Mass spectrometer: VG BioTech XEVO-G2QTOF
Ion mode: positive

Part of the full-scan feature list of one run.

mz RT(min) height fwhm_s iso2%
277.036 1.37 3.0e2 6 -
346.049 1.37 2.1e2 7 -
323.977 1.37 1.9e2 2 -
290.086 1.38 1.1e2 9 -
102.054 1.39 2.5e2 12 -
148.063 1.39 2.4e2 10 -
231.096 1.39 1.8e2 6 -
180.045 1.39 1.4e2 6 -
770.135 1.39 1.1e2 8 -
571.192 1.40 3.3e2 5 -
277.029 1.40 2.3e2 8 -
303.073 1.40 2.1e2 4 -
340.079 1.40 2.0e2 3 -
116.070 1.40 1.6e2 13 -
317.018 1.40 1.5e2 6 -
426.011 1.42 2.5e2 9 -
427.017 1.42 1.8e2 8 -
395.070 1.43 1.3e2 6 -
137.059 1.45 1.2e2 7 -
201.956 1.48 2.9e2 15 -
215.017 1.48 2.5e2 9 -
426.002 1.48 2.0e2 10 -
440.987 1.48 1.9e2 7 -
409.023 1.48 1.7e2 7 -
215.021 1.49 2.0e2 6 -
291.950 1.51 2.7e2 9 -
160.109 1.52 3.0e2 4 -
287.982 1.52 2.1e2 7 -
336.949 1.52 1.3e2 8 -
332.556 1.53 2.5e2 3 -
170.081 1.53 2.4e2 4 -
123.056 1.53 2.0e2 12 -
112.011 1.53 1.3e2 4 -
256.130 1.54 1.9e2 4 -
381.084 1.54 1.4e2 2 -
277.068 1.54 1.2e2 4 -
166.070 1.54 1.6e2 3 -
664.114 1.54 1.1e2 6 -
302.058 1.55 3.1e2 2 -
437.979 1.56 2.5e2 2 -
332.568 1.56 1.6e2 4 -
201.953 1.57 2.0e2 3 -
120.066 1.57 1.8e2 4 -
153.129 1.57 1.1e2 4 -
228.966 1.57 1.2e2 4 -
111.010 1.58 3.5e2 4 -
160.106 1.59 3.8e2 4 -
256.124 1.59 1.6e2 3 -
248.030 1.59 1.4e2 4 -
185.948 1.61 1.2e2 3 -
172.062 1.61 1.2e2 5 -
190.069 1.62 2.2e2 3 -
184.986 1.62 1.4e2 17 -
205.950 1.62 1.3e2 4 -
287.980 1.62 1.2e2 4 -
113.965 1.63 2.0e2 4 -
182.985 1.63 1.3e2 3 -
277.035 1.63 1.4e2 4 -
230.990 1.64 2.0e2 2 -
111.006 1.64 1.7e2 2 -
135.943 1.64 1.1e2 3 -
201.954 1.65 2.1e2 1 -
147.027 1.65 2.3e2 1 -
228.967 1.65 1.3e2 2 -
228.126 1.66 1.7e2 1 -
291.952 1.66 1.7e2 3 -
263.954 1.67 2.2e2 2 -
184.990 1.67 1.6e2 2 -
135.946 1.67 1.2e2 3 -
186.957 1.68 1.8e2 1 -
230.987 1.68 1.3e2 2 -
113.962 1.68 2.0e2 5 -
111.006 1.68 1.5e2 2 -
147.029 1.69 2.5e2 1 -
161.968 1.69 1.3e2 2 -
172.058 1.70 1.5e2 4 -
277.076 1.72 1.5e2 2 -
182.982 1.72 1.5e2 1 -
148.061 1.72 2.2e2 5 -
228.127 1.73 3.4e2 3 -
261.948 1.73 1.1e2 3 -
190.069 1.73 2.1e2 3 -
319.979 1.73 2.0e2 4 -
278.126 1.73 2.0e2 4 -
111.007 1.74 1.4e2 5 -
230.984 1.74 3.1e2 4 -
277.071 1.75 2.2e2 4 -
113.032 1.75 2.2e2 1 -
213.977 1.75 2.1e2 5 -
332.138 1.75 2.7e2 4 -
157.010 1.75 2.1e2 5 -
277.030 1.75 1.5e2 4 -
189.956 1.75 1.4e2 6 -
136.075 1.78 3.7e2 5 -
175.083 1.78 1.3e2 3 -
181.049 1.78 1.2e2 3 -
221.092 1.79 3.6e2 4 -
230.988 1.79 1.9e2 4 -
157.015 1.80 1.7e2 8 -
355.070 1.81 2.1e2 5 -
